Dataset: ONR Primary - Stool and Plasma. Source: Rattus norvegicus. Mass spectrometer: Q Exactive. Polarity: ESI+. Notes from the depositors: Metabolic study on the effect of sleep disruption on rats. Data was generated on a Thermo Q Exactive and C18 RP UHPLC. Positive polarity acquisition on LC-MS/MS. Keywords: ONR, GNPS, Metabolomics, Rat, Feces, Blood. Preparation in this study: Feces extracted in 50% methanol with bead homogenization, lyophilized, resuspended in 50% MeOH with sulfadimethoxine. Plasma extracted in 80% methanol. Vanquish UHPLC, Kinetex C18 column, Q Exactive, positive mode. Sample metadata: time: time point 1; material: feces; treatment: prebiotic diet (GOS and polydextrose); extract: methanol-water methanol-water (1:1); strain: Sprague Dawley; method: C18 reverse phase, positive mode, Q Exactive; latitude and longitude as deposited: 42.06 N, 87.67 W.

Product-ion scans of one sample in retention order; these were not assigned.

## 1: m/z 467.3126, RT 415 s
Mass: 68.5792, 70.3132, 237.4915, 317.2441, 467.3122
Abundance: 4, 4, 5, 11, 100

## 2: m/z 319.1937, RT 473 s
Mass: 55.9615, 56.9656, 319.1945
Abundance: 5, 21, 100

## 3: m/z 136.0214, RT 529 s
Mass: 81.0702, 93.0703, 94.9007, 107.0860, 109.0759, 136.0215
Abundance: 4, 5, 9, 9, 11, 100

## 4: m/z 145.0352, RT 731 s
Mass: 84.9603, 97.0080, 121.9664, 122.0194, 145.0351
Abundance: 14, 9, 11, 100, 5
